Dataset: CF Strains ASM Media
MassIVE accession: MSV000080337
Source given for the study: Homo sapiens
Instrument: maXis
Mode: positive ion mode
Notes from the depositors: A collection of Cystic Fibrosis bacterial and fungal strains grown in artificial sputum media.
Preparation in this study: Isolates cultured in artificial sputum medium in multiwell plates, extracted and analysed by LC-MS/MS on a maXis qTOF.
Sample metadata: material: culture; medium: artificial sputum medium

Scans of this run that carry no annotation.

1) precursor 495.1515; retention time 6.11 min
idx;m/z;height
1;135.0787;9
2;137.0985;11
3;266.2484;9
4;330.0726;8
5;351.8996;8
6;397.3168;9
7;437.1950;100
8;438.2003;17
9;439.2036;11
10;485.2764;10

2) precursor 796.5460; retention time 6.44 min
idx;m/z;height
1;140.9563;22
2;186.1225;18
3;214.9462;24
4;374.0211;18
5;437.1833;22
6;438.2272;21
7;470.2256;20
8;653.5364;19
9;707.9739;20
10;796.5461;100

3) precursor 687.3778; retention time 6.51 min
idx;m/z;height
1;317.1409;15
2;323.1577;10
3;324.1863;7
4;335.1525;34
5;336.1594;9
6;353.1611;21
7;409.1890;100
8;410.1924;29
9;410.2494;11
10;431.1854;7

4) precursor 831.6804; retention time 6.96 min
idx;m/z;height
1;86.0954;14
2;169.0179;12
3;184.0743;100
4;184.1030;14
5;186.0815;16
6;204.0962;11
7;305.2095;12
8;311.0051;14
9;688.6279;16
10;831.6801;13

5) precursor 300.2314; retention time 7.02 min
idx;m/z;height
1;159.0673;70
2;160.0725;16
3;172.0754;52
4;173.0784;17
5;174.0829;5
6;184.0756;21
7;185.0814;11
8;186.0904;9
9;298.2149;16
10;300.2309;100

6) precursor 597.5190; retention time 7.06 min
idx;m/z;height
1;127.0146;61
2;187.1623;61
3;201.1731;58
4;209.1566;56
5;263.2430;60
6;275.0544;58
7;315.2137;57
8;341.3063;69
9;517.7051;61
10;597.5245;100

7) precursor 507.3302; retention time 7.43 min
idx;m/z;height
1;161.1017;14
2;195.0129;16
3;226.1007;15
4;243.1213;15
5;256.9822;13
6;259.1153;18
7;273.1263;14
8;301.1155;14
9;337.1815;15
10;507.3300;100

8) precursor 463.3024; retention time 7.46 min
idx;m/z;height
1;109.1027;16
2;111.0456;17
3;146.9734;12
4;184.0765;14
5;188.0637;14
6;270.2394;14
7;302.1544;14
8;371.2618;13
9;414.1928;15
10;463.3015;100

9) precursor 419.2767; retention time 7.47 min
idx;m/z;height
1;93.0725;12
2;136.0783;13
3;155.0708;13
4;164.9298;14
5;240.0837;13
6;294.9177;13
7;299.8506;15
8;362.0695;12
9;407.1432;11
10;419.2757;100

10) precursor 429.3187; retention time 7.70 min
idx;m/z;height
1;157.0849;8
2;207.8852;9
3;251.7226;9
4;256.2115;10
5;310.3047;10
6;317.0997;8
7;325.3401;10
8;366.3108;8
9;371.1853;13
10;429.3184;100

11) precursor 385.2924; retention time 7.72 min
idx;m/z;height
1;91.0507;9
2;114.0876;9
3;173.1363;10
4;186.9993;9
5;224.0516;12
6;225.2702;9
7;249.1649;10
8;293.1418;10
9;303.8464;9
10;385.2914;100

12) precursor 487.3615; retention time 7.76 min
idx;m/z;height
1;93.0762;9
2;123.1177;7
3;201.1393;8
4;216.1190;7
5;254.9591;8
6;273.1207;8
7;313.1858;8
8;371.1554;9
9;371.2462;8
10;487.3597;100

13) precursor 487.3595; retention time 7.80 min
idx;m/z;height
1;103.0938;8
2;179.0655;7
3;221.0891;9
4;280.2682;9
5;292.1897;9
6;321.2084;8
7;379.0663;8
8;424.2908;8
9;432.1435;8
10;487.3586;100

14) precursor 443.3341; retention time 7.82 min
idx;m/z;height
1;123.1177;9
2;149.0547;8
3;157.1047;8
4;169.0670;9
5;283.2559;10
6;284.2692;9
7;284.3427;8
8;340.3185;13
9;441.4085;11
10;443.3309;100

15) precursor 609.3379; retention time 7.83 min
idx;m/z;height
1;103.0412;10
2;109.0985;8
3;131.0723;8
4;151.0718;9
5;184.0741;9
6;239.2373;11
7;366.1962;10
8;467.3659;30
9;468.3758;11
10;609.3373;100

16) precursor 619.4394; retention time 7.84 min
idx;m/z;height
1;329.9644;22
2;353.9675;20
3;393.9754;29
4;413.9750;28
5;415.9745;24
6;457.9894;20
7;477.9854;65
8;540.0061;100
9;558.0228;68
10;619.4389;95

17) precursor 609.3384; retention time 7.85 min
idx;m/z;height
1;111.0193;11
2;155.1080;9
3;170.1026;11
4;204.0907;11
5;259.8163;10
6;264.2698;9
7;317.2306;10
8;468.3777;13
9;607.3232;11
10;609.3405;100

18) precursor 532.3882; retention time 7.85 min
idx;m/z;height
1;108.0868;68
2;117.0959;92
3;140.1501;73
4;155.0684;64
5;166.1283;72
6;233.1741;82
7;242.2880;87
8;376.2423;73
9;431.1605;65
10;532.3949;100

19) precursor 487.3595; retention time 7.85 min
idx;m/z;height
1;163.0730;9
2;184.0696;11
3;186.9395;9
4;190.9974;11
5;225.0837;13
6;247.0616;9
7;260.2330;11
8;316.1799;8
9;316.2188;11
10;487.3589;100

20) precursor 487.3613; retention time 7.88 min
idx;m/z;height
1;173.1103;15
2;200.0134;11
3;231.1470;15
4;264.1261;13
5;297.1546;14
6;305.2237;12
7;371.2121;12
8;378.1844;13
9;461.2679;12
10;487.3583;100

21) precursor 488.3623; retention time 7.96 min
idx;m/z;height
1;107.0856;30
2;136.0805;32
3;246.0711;30
4;259.9795;30
5;305.1608;29
6;319.2587;25
7;324.1254;30
8;378.1917;27
9;408.3431;28
10;488.3615;100

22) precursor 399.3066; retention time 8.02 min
idx;m/z;height
1;132.0960;6
2;138.9991;6
3;152.0407;6
4;216.1801;6
5;264.2628;8
6;285.0970;8
7;366.4008;6
8;369.3599;6
9;397.2404;17
10;399.3070;100

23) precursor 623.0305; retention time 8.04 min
idx;m/z;height
1;287.9492;10
2;292.9242;11
3;413.9741;12
4;415.9678;12
5;455.9814;19
6;475.9923;9
7;477.9833;20
8;540.0051;41
9;558.0134;18
10;623.0360;100

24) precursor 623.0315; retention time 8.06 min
idx;m/z;height
1;287.9456;21
2;323.2740;20
3;393.9700;30
4;475.9895;28
5;477.9904;26
6;540.0042;76
7;558.0135;26
8;559.0423;17
9;621.0099;18
10;623.0321;100

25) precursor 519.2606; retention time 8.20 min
idx;m/z;height
1;81.0673;11
2;195.0679;11
3;237.1479;11
4;277.1185;13
5;292.3387;12
6;363.1780;17
7;363.6555;13
8;364.1712;19
9;389.1990;11
10;519.2606;100

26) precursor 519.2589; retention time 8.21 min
idx;m/z;height
1;184.0692;9
2;195.0733;11
3;212.0583;13
4;251.0349;9
5;307.1113;10
6;313.1572;11
7;332.2490;11
8;363.1859;18
9;432.2664;11
10;519.2575;100

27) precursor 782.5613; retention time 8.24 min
idx;m/z;height
1;184.0735;100
2;217.2014;12
3;264.2663;13
4;281.1903;10
5;307.1885;10
6;497.2838;13
7;666.4922;13
8;667.4921;12
9;723.5009;12
10;725.5546;13

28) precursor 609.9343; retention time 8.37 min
idx;m/z;height
1;87.0442;43
2;117.0899;100
3;157.1022;92
4;175.1353;79
5;233.1730;56
6;255.1557;60
7;291.2136;63
8;389.2485;47
9;445.2704;54
10;505.3326;90

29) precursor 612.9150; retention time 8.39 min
idx;m/z;height
1;177.1030;33
2;186.1255;100
3;187.1241;35
4;215.1469;32
5;247.0949;29
6;281.1355;30
7;447.2873;29
8;504.3141;34
9;505.3334;45
10;550.3531;31

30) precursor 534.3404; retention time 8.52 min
idx;m/z;height
1;159.1220;9
2;179.0848;9
3;192.1337;8
4;268.1293;7
5;281.1841;8
6;338.6831;9
7;348.1427;7
8;389.1290;8
9;422.2164;29
10;534.3399;100

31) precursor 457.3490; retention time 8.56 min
idx;m/z;height
1;143.0832;10
2;148.1274;9
3;166.1331;8
4;235.1013;9
5;237.1142;9
6;325.2212;8
7;353.2720;8
8;368.1462;8
9;438.0431;11
10;457.3491;100

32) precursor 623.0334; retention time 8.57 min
idx;m/z;height
1;125.9931;24
2;184.0694;22
3;239.0926;17
4;289.9426;20
5;393.9653;20
6;413.9789;18
7;475.9924;38
8;477.9874;36
9;540.0058;72
10;623.0314;100

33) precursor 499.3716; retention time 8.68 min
idx;m/z;height
1;109.0757;17
2;179.0688;21
3;181.1231;20
4;190.1232;29
5;208.1344;24
6;216.0869;25
7;218.1231;16
8;234.1159;25
9;236.1280;100
10;237.1271;22

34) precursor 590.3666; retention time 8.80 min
idx;m/z;height
1;234.1503;30
2;262.1416;22
3;280.1488;31
4;282.1480;21
5;418.2220;35
6;470.3256;39
7;478.2414;20
8;530.3464;36
9;531.3448;30
10;590.3689;100

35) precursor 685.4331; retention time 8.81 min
idx;m/z;height
1;109.1006;13
2;184.0744;22
3;245.1303;14
4;265.1072;13
5;281.1392;16
6;362.1587;17
7;569.1412;12
8;607.4205;16
9;682.7498;11
10;685.4341;100

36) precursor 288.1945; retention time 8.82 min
idx;m/z;height
1;128.0471;13
2;146.0596;32
3;147.0659;39
4;162.0614;14
5;175.0627;100
6;186.0547;39
7;187.0571;18
8;188.0702;49
9;286.1796;31
10;288.1924;81

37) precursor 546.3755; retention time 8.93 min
idx;m/z;height
1;179.0696;7
2;179.1031;7
3;322.1220;12
4;377.1929;7
5;378.2268;9
6;434.2508;26
7;435.1894;10
8;435.2551;15
9;544.3726;9
10;546.3768;100

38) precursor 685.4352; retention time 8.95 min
idx;m/z;height
1;123.1178;7
2;184.0706;9
3;260.1675;10
4;318.1942;7
5;435.2854;7
6;496.3077;7
7;547.4009;7
8;607.4252;13
9;629.4124;8
10;685.4346;100

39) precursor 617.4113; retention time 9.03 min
idx;m/z;height
1;213.1120;35
2;376.3233;30
3;417.2706;60
4;427.3056;29
5;442.3311;31
6;475.9843;31
7;477.9855;28
8;506.2897;34
9;540.0082;47
10;617.4111;100

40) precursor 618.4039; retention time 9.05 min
idx;m/z;height
1;137.0675;40
2;351.9578;28
3;393.9743;45
4;414.9854;32
5;415.9709;27
6;540.0071;94
7;557.3800;39
8;558.3937;31
9;616.5791;29
10;618.4089;100

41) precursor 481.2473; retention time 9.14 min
idx;m/z;height
1;125.0951;13
2;133.0871;17
3;159.0801;14
4;206.1057;14
5;275.0829;22
6;425.1783;32
7;426.1918;17
8;447.3486;13
9;462.4629;13
10;481.2473;100

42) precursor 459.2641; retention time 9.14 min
idx;m/z;height
1;61.0107;14
2;91.0575;14
3;177.1186;15
4;291.0741;100
5;292.0813;24
6;309.0900;18
7;347.1402;92
8;348.1480;25
9;403.2037;71
10;404.2040;16

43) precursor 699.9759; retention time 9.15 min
idx;m/z;height
1;117.0921;10
2;184.0741;100
3;233.1738;13
4;260.1587;9
5;352.1682;10
6;447.2823;14
7;606.5576;9
8;621.4399;13
9;622.4468;10
10;699.9784;12

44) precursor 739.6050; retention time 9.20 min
idx;m/z;height
1;184.0739;33
2;185.0765;32
3;381.2957;100
4;382.3025;22
5;558.4764;25
6;559.4900;18
7;682.4745;60
8;683.4763;24
9;736.4379;13
10;737.4849;17

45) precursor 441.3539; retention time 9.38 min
idx;m/z;height
1;104.1114;10
2;142.1242;9
3;167.0389;8
4;237.0622;10
5;243.1393;10
6;266.8675;10
7;288.0855;10
8;421.2616;10
9;439.3422;8
10;441.3546;100

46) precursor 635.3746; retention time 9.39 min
idx;m/z;height
1;197.0749;30
2;252.0943;26
3;326.1648;29
4;574.3981;30
5;575.3578;27
6;576.3577;28
7;632.4117;100
8;633.4147;32
9;633.4611;26
10;635.3779;45

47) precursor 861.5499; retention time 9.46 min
idx;m/z;height
1;184.0715;18
2;415.1748;100
3;416.1768;17
4;471.2361;46
5;472.2389;18
6;527.3000;68
7;528.3030;39
8;563.2287;15
9;581.2431;31
10;619.2891;17

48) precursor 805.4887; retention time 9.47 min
idx;m/z;height
1;184.0739;100
2;185.0765;11
3;415.1765;26
4;416.1792;11
5;471.2374;31
6;472.2383;18
7;527.2973;20
8;528.3011;20
9;563.2253;12
10;805.4861;13

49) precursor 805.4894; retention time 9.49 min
idx;m/z;height
1;175.1405;5
2;184.0732;100
3;185.0769;11
4;415.1755;16
5;471.2429;13
6;527.2977;13
7;661.6096;14
8;662.6146;8
9;802.4773;9
10;805.4833;8

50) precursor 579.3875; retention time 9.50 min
idx;m/z;height
1;88.0728;13
2;95.0872;15
3;264.2673;15
4;449.2387;14
5;466.2560;15
6;467.2624;26
7;468.2620;16
8;539.3256;16
9;577.3700;71
10;579.3814;100

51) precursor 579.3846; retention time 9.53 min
idx;m/z;height
1;194.1154;15
2;238.1082;22
3;353.1225;15
4;403.2937;15
5;465.2390;30
6;467.2549;15
7;537.3127;46
8;538.3119;17
9;577.3711;53
10;579.3875;100

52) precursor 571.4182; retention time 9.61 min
idx;m/z;height
1;107.0506;20
2;149.0631;11
3;206.1318;12
4;221.0446;18
5;225.1117;18
6;312.3260;14
7;385.1628;15
8;403.2080;20
9;569.5884;14
10;571.4192;100

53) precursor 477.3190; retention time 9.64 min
idx;m/z;height
1;96.9516;9
2;153.0556;27
3;161.0942;15
4;223.1484;9
5;236.0582;9
6;311.2925;28
7;312.2900;15
8;365.1936;35
9;419.2375;11
10;477.3198;100

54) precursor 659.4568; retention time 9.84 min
idx;m/z;height
1;265.0784;59
2;265.1442;61
3;269.1471;54
4;292.1547;82
5;465.3311;52
6;546.2987;78
7;599.4330;100
8;600.4313;56
9;603.4131;51
10;607.3912;48

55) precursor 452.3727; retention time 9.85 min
idx;m/z;height
1;95.0796;13
2;103.0737;12
3;109.0987;11
4;164.1039;11
5;182.1214;11
6;189.0137;29
7;210.1131;18
8;301.1400;70
9;413.2648;100
10;414.2664;19

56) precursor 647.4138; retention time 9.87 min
idx;m/z;height
1;260.1653;58
2;263.1269;41
3;264.2690;49
4;265.2732;24
5;281.1387;28
6;282.2861;20
7;426.2089;21
8;644.4014;26
9;645.4414;23
10;647.4121;100

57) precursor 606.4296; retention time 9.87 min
idx;m/z;height
1;149.0968;26
2;190.1246;27
3;217.1189;28
4;258.1476;28
5;276.1594;100
6;322.1655;37
7;336.1778;66
8;434.2922;36
9;435.2712;24
10;606.4340;52

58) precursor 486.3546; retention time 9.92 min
idx;m/z;height
1;91.0620;15
2;182.0826;15
3;262.1067;21
4;265.0644;19
5;321.1245;30
6;372.9791;15
7;374.2333;36
8;375.2307;19
9;377.1803;34
10;486.3529;100

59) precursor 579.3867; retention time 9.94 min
idx;m/z;height
1;109.1026;8
2;179.1085;6
3;274.1549;6
4;281.1704;11
5;465.2461;7
6;467.2580;23
7;467.3495;6
8;468.2567;8
9;577.3679;43
10;579.3870;100

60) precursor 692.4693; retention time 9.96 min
idx;m/z;height
1;183.0647;12
2;364.2015;11
3;391.3391;10
4;577.3741;13
5;610.4659;12
6;632.4489;38
7;633.4567;22
8;689.5158;19
9;690.5234;14
10;692.4685;100

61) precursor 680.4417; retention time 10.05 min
idx;m/z;height
1;193.0851;30
2;221.0847;45
3;237.0765;27
4;239.0910;100
5;567.3121;26
6;618.3984;24
7;620.4139;27
8;677.4141;84
9;678.4255;36
10;680.4404;79

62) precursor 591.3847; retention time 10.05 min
idx;m/z;height
1;193.0481;21
2;211.0581;34
3;229.0688;17
4;285.1279;18
5;310.3069;37
6;327.3319;18
7;419.2395;20
8;479.2625;25
9;531.3584;25
10;591.3860;100

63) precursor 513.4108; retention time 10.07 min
idx;m/z;height
1;95.0929;3
2;121.0989;3
3;124.0833;3
4;133.1009;3
5;256.2671;4
6;401.2234;4
7;406.2364;3
8;457.2879;3
9;511.3420;3
10;513.4112;100

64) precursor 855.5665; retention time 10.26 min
idx;m/z;height
1;215.1610;22
2;305.9780;17
3;387.2233;18
4;415.2221;43
5;420.2071;21
6;433.2365;18
7;688.4676;27
8;691.4328;21
9;692.4454;19
10;855.5687;100

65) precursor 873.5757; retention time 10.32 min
idx;m/z;height
1;307.0108;12
2;331.1595;12
3;620.4354;16
4;689.6198;13
5;704.6122;15
6;710.6604;18
7;792.5654;30
8;814.5557;26
9;870.5754;14
10;873.5792;100

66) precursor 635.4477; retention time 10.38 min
idx;m/z;height
1;264.2687;33
2;409.1776;21
3;505.3144;22
4;521.3078;42
5;522.3177;20
6;523.3182;24
7;524.3350;28
8;598.4858;12
9;633.4345;81
10;635.4493;100

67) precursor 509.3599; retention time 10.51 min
idx;m/z;height
1;88.0505;19
2;151.1477;15
3;282.2817;23
4;283.2622;19
5;284.2624;13
6;381.7996;13
7;397.2339;13
8;408.7790;16
9;506.3299;13
10;509.3574;100

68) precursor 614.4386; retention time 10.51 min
idx;m/z;height
1;81.0692;15
2;221.0801;22
3;389.1995;13
4;390.1862;25
5;502.3136;39
6;503.3164;19
7;504.3369;15
8;573.3190;15
9;611.3378;18
10;614.4386;100

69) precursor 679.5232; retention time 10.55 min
idx;m/z;height
1;279.1340;24
2;353.1996;19
3;391.2596;100
4;392.2613;21
5;466.3320;17
6;521.3882;28
7;595.4641;20
8;677.4043;39
9;677.4610;36
10;679.5235;28

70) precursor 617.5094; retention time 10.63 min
idx;m/z;height
1;81.0800;50
2;87.0443;40
3;133.1035;41
4;154.0823;42
5;171.1438;43
6;477.9900;54
7;540.0086;86
8;558.0212;43
9;615.5325;43
10;615.5778;100

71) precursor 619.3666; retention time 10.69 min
idx;m/z;height
1;175.1485;21
2;264.2715;35
3;274.9294;27
4;282.2753;22
5;331.9746;24
6;415.9758;31
7;540.0043;86
8;558.0167;38
9;617.4247;22
10;619.3708;100

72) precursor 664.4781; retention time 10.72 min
idx;m/z;height
1;264.2690;22
2;282.2765;19
3;390.2631;20
4;440.2310;21
5;492.3367;25
6;495.2722;19
7;550.3738;21
8;552.3519;57
9;662.4942;100
10;664.4805;91

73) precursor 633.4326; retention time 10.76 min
idx;m/z;height
1;264.2670;43
2;282.2857;14
3;305.3313;11
4;409.1817;16
5;520.7856;11
6;521.3070;40
7;630.5883;14
8;631.3963;15
9;631.5571;15
10;633.4308;100

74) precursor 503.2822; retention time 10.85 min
idx;m/z;height
1;95.0854;25
2;111.0800;24
3;124.0880;23
4;128.9464;19
5;138.0565;20
6;143.0864;31
7;189.0891;19
8;339.0892;18
9;501.3459;26
10;503.2797;100

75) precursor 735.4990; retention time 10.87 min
idx;m/z;height
1;120.1057;17
2;164.0093;19
3;184.0740;75
4;317.1629;17
5;391.2607;17
6;591.5322;16
7;731.5144;18
8;732.5219;16
9;733.4868;38
10;735.5062;100

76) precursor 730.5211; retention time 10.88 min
idx;m/z;height
1;99.0826;17
2;184.0712;39
3;294.1941;10
4;367.1972;12
5;504.2962;12
6;544.4929;10
7;591.5431;12
8;606.5707;11
9;728.5023;39
10;730.5198;100

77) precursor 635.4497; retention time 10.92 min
idx;m/z;height
1;264.2722;18
2;265.2685;10
3;282.2782;9
4;486.3144;8
5;521.3116;31
6;523.3262;11
7;524.3248;8
8;553.3876;8
9;633.4341;68
10;635.4465;100

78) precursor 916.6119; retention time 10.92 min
idx;m/z;height
1;137.1356;10
2;222.1220;10
3;247.1736;11
4;291.2224;11
5;360.1830;20
6;553.3838;15
7;593.3575;13
8;677.5046;10
9;914.5966;13
10;916.6136;100

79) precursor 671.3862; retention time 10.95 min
idx;m/z;height
1;89.0588;12
2;145.9968;14
3;157.1224;13
4;168.1252;14
5;242.2882;17
6;380.3177;14
7;553.3877;19
8;615.3917;13
9;669.4107;23
10;671.3829;100

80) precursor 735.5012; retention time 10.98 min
idx;m/z;height
1;184.0732;12
2;193.0816;11
3;221.0801;12
4;239.0917;44
5;257.1023;16
6;731.5234;16
7;732.4396;10
8;732.5299;19
9;733.4837;18
10;735.4972;100

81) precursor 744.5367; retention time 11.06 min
idx;m/z;height
1;184.0734;13
2;200.1172;11
3;287.1788;10
4;413.2868;10
5;605.5446;16
6;608.5602;10
7;617.5422;10
8;631.4217;10
9;742.5241;16
10;744.5359;100

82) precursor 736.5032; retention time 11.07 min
idx;m/z;height
1;164.0103;20
2;184.0703;18
3;239.0911;100
4;240.0944;18
5;257.1016;17
6;308.1453;32
7;616.4908;16
8;733.4894;21
9;734.4888;18
10;736.5007;42

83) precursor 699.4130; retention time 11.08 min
idx;m/z;height
1;120.9676;6
2;184.0732;32
3;187.0723;5
4;282.2680;6
5;314.1817;5
6;475.2635;5
7;645.3715;7
8;695.6615;6
9;696.5903;7
10;699.4104;100

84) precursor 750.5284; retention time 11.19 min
idx;m/z;height
1;87.0442;14
2;233.0819;21
3;251.0921;15
4;590.5336;15
5;666.5353;26
6;688.5068;20
7;746.5438;19
8;747.4968;57
9;748.5248;100
10;750.5283;23

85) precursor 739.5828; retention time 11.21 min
idx;m/z;height
1;251.0954;24
2;269.1083;30
3;280.1460;23
4;288.1230;38
5;290.1386;31
6;306.1315;28
7;308.1480;100
8;309.1537;43
9;615.4915;27
10;616.5144;23

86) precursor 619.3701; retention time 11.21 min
idx;m/z;height
1;262.2550;36
2;282.2709;28
3;331.9493;33
4;477.9860;70
5;540.0095;100
6;541.0041;28
7;616.5672;29
8;617.4842;33
9;617.5978;33
10;619.3656;88

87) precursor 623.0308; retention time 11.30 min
idx;m/z;height
1;262.2517;38
2;264.2649;40
3;266.1020;30
4;336.9513;31
5;415.9677;35
6;540.0069;80
7;558.0106;39
8;619.3736;28
9;620.3691;71
10;623.0276;100

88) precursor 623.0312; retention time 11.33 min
idx;m/z;height
1;178.0277;19
2;262.2498;28
3;369.3117;24
4;477.9848;40
5;539.9986;85
6;558.0261;34
7;619.3644;29
8;620.3595;23
9;620.4197;24
10;623.0349;100

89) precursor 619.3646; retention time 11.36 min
idx;m/z;height
1;262.2517;100
2;264.2632;56
3;282.2749;36
4;393.9683;32
5;477.9844;43
6;526.0014;33
7;540.0064;100
8;558.0114;54
9;574.3602;46
10;619.3641;89

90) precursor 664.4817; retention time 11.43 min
idx;m/z;height
1;111.1240;33
2;225.0765;51
3;489.3246;37
4;551.3556;37
5;602.4445;35
6;603.4598;38
7;661.4660;100
8;661.5972;34
9;662.4656;66
10;664.4813;79

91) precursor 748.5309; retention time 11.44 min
idx;m/z;height
1;184.0671;32
2;605.5430;20
3;667.5479;20
4;688.5051;87
5;689.5118;26
6;702.4071;31
7;703.3980;19
8;744.5372;23
9;745.5375;24
10;748.5308;100

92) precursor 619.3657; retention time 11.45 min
idx;m/z;height
1;202.1132;22
2;262.2502;69
3;263.2527;22
4;264.2689;35
5;291.9042;23
6;351.9659;23
7;540.0054;100
8;540.0541;23
9;616.5710;29
10;619.3642;77

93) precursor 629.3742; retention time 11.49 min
idx;m/z;height
1;121.1038;6
2;292.2346;6
3;318.2023;6
4;372.2325;6
5;496.2684;7
6;497.2741;10
7;567.2006;6
8;626.3143;8
9;627.7529;6
10;629.3751;100

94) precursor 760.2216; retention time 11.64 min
idx;m/z;height
1;184.0719;100
2;281.0501;37
3;299.0632;24
4;300.0644;27
5;301.0609;24
6;341.0200;21
7;359.0301;21
8;361.0456;17
9;415.0304;21
10;429.0900;23

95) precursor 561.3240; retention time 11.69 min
idx;m/z;height
1;141.0979;11
2;282.2823;13
3;310.3167;22
4;310.3643;12
5;357.1804;12
6;515.3187;14
7;532.5786;11
8;559.2831;12
9;559.3773;100
10;561.3303;36

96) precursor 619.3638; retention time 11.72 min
idx;m/z;height
1;203.1345;25
2;264.2687;54
3;265.2737;33
4;309.2930;25
5;338.3389;37
6;495.1599;25
7;540.0041;49
8;558.0271;25
9;617.4537;33
10;619.3684;100

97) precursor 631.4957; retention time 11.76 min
idx;m/z;height
1;378.7378;14
2;459.6688;16
3;474.3134;91
4;475.3203;40
5;530.3752;65
6;531.3870;20
7;585.5319;14
8;586.4380;100
9;587.4399;32
10;628.5283;16

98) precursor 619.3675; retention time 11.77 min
idx;m/z;height
1;118.0799;28
2;250.1138;29
3;264.2708;33
4;279.0685;31
5;457.9954;28
6;476.0110;36
7;478.0004;34
8;540.0070;31
9;558.0185;30
10;619.3672;100

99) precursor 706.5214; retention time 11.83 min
idx;m/z;height
1;184.0729;100
2;260.1624;21
3;261.1715;17
4;299.1614;12
5;530.3696;16
6;576.6141;13
7;594.3913;16
8;669.4352;14
9;704.5915;13
10;706.5220;37

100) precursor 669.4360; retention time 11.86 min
idx;m/z;height
1;200.1253;15
2;206.1885;14
3;260.1618;15
4;264.2659;14
5;267.0880;16
6;311.2921;12
7;500.9861;14
8;652.0563;14
9;667.5753;17
10;669.4410;100

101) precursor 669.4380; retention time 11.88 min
idx;m/z;height
1;79.0664;14
2;149.1309;13
3;199.1652;13
4;223.2074;19
5;244.2163;14
6;281.0974;13
7;303.1987;14
8;417.2406;13
9;502.8692;13
10;669.4403;100

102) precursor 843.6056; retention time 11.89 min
idx;m/z;height
1;101.0573;16
2;117.0903;26
3;145.0844;19
4;184.0696;22
5;203.1222;18
6;258.1623;22
7;260.1639;54
8;261.1746;15
9;313.1122;19
10;843.6057;100

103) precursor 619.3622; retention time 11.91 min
idx;m/z;height
1;183.8267;19
2;263.2534;27
3;291.9378;20
4;455.9859;30
5;477.9855;24
6;540.0027;49
7;558.0040;19
8;573.3525;21
9;617.4185;28
10;619.3687;100

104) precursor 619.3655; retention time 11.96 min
idx;m/z;height
1;81.0709;24
2;87.0441;22
3;106.9991;23
4;340.3565;29
5;477.9865;36
6;540.0043;46
7;558.0129;35
8;573.3686;31
9;617.4779;25
10;619.3603;100

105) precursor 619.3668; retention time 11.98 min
idx;m/z;height
1;87.0422;25
2;255.2254;21
3;262.2456;22
4;387.2522;23
5;539.9987;30
6;558.0114;29
7;601.5526;22
8;605.5474;21
9;616.4802;34
10;619.3689;100

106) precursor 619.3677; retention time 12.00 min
idx;m/z;height
1;262.2527;39
2;289.9341;49
3;393.9646;31
4;455.9926;28
5;488.9736;25
6;540.0076;41
7;558.0090;50
8;573.3629;42
9;617.4617;35
10;619.3690;100

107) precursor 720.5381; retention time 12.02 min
idx;m/z;height
1;184.0720;15
2;337.2241;15
3;353.2305;20
4;436.2653;18
5;471.0475;13
6;496.2876;16
7;549.3920;21
8;608.4088;49
9;609.4165;13
10;720.5370;100

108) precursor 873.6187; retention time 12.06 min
idx;m/z;height
1;258.1622;49
2;261.1765;29
3;265.2562;27
4;503.3417;29
5;646.9559;29
6;659.0149;28
7;694.5077;28
8;760.4871;28
9;870.6200;34
10;873.6176;100

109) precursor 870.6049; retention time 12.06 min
idx;m/z;height
1;133.0965;70
2;158.9620;73
3;200.1257;80
4;204.1416;75
5;307.2201;69
6;323.1135;89
7;325.1391;75
8;436.2280;98
9;475.0997;71
10;870.5950;100

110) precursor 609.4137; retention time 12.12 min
idx;m/z;height
1;87.0440;15
2;203.1314;13
3;311.3014;13
4;338.2763;13
5;352.3307;13
6;360.2137;15
7;568.9838;16
8;589.4880;13
9;593.3748;20
10;609.4149;100

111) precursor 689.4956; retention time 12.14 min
idx;m/z;height
1;124.9398;18
2;190.8986;15
3;241.0644;16
4;279.1181;15
5;465.2497;18
6;549.4866;18
7;577.3776;24
8;629.5234;15
9;687.4734;15
10;689.4926;100

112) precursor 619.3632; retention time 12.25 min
idx;m/z;height
1;352.0062;32
2;373.9853;31
3;413.9878;34
4;455.9983;48
5;477.9929;32
6;519.2249;32
7;540.0053;38
8;573.3497;45
9;617.4674;34
10;619.3629;100

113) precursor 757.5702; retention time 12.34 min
idx;m/z;height
1;164.0063;16
2;184.0767;20
3;221.0795;14
4;239.0955;15
5;281.0496;25
6;282.0486;14
7;299.0642;16
8;359.0323;18
9;429.0895;18
10;757.5730;100

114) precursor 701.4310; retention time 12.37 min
idx;m/z;height
1;181.0938;13
2;184.0732;100
3;204.1477;12
4;219.2105;12
5;248.1215;12
6;277.2055;12
7;476.9264;12
8;645.3852;13
9;646.3757;14
10;701.4377;13

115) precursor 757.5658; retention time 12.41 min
idx;m/z;height
1;157.0995;18
2;184.0706;20
3;194.9984;16
4;281.0481;32
5;282.0575;24
6;283.0532;16
7;355.0707;19
8;429.0844;30
9;503.1090;16
10;757.5681;100

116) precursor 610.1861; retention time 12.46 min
idx;m/z;height
1;221.0833;53
2;239.0952;35
3;281.0498;32
4;285.0083;51
5;286.0118;34
6;299.0609;28
7;303.0194;28
8;355.0685;100
9;356.0666;32
10;357.0738;38

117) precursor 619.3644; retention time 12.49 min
idx;m/z;height
1;109.0984;26
2;141.9630;27
3;167.0156;26
4;393.9830;28
5;452.2263;28
6;521.2563;28
7;540.0085;40
8;617.4636;33
9;617.4994;30
10;619.3606;100

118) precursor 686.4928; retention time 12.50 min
idx;m/z;height
1;133.0871;49
2;141.0479;56
3;220.1703;55
4;231.9813;51
5;313.1341;100
6;367.1511;52
7;561.0035;53
8;630.5020;48
9;667.5070;54
10;684.4482;68
